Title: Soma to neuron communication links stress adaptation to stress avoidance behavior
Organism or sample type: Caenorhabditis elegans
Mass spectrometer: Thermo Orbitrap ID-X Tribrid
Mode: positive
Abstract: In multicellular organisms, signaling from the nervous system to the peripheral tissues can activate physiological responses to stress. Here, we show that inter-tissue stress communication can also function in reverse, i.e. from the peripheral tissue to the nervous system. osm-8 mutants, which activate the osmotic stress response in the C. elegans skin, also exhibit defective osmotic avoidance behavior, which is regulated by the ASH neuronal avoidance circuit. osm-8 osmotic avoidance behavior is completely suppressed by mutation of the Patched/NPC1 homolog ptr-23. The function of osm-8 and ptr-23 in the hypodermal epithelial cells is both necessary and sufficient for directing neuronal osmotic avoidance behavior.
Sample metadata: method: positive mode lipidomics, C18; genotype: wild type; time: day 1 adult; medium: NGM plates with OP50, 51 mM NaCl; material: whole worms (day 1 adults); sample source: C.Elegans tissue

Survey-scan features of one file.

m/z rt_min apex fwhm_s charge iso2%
604.6023 18.28 1.5e6 6 1 -
1274.2299 18.28 7.7e5 6 - -
725.7126 18.28 6.8e5 6 1 -
1326.2222 18.28 6.3e5 6 1 46
817.7152 18.28 6.0e5 9 1 -
667.6706 18.28 5.1e5 6 - -
655.6439 18.28 4.3e5 6 - -
644.5946 18.28 4.2e5 8 1 -
794.6073 18.28 4.1e5 9 - -
656.5827 18.28 3.3e5 8 - -
723.6975 18.28 2.3e5 6 - -
711.6977 18.28 2.3e5 6 - -
684.6141 18.28 1.8e5 9 - -
330.1912 18.28 1.5e5 271 - -
725.6652 18.31 2.0e6 6 1 16
742.6923 18.31 9.9e5 11 1 17
732.6133 18.31 7.8e5 14 1 -
812.7702 18.31 6.6e5 8 1 -
783.7186 18.31 6.1e5 5 1 -
760.6450 18.31 3.7e5 14 - -
747.6479 18.31 3.0e5 9 - -
464.2853 18.31 2.8e5 157 - -
826.7857 18.31 2.5e5 8 - -
809.4835 18.31 2.5e5 8 - -
742.6554 18.31 1.7e5 8 - -
810.7541 18.34 9.5e5 6 1 -
781.7024 18.34 6.1e5 6 - -
796.6446 18.34 3.9e5 6 1 -
824.7699 18.34 3.2e5 6 - -
607.5660 18.36 1.3e6 6 1 -
624.5926 18.36 1.2e6 6 1 -
790.6916 18.36 6.5e5 6 1 -
761.6408 18.36 5.3e5 8 1 -
706.6319 18.36 4.2e5 6 - -
804.7076 18.36 2.1e5 6 - -
589.5549 18.36 1.7e5 8 - -
829.7156 18.39 1.5e6 9 1 16
725.5690 18.39 5.5e5 6 - -
920.7098 18.39 4.1e5 8 1 -
864.6896 18.39 3.5e5 6 1 -
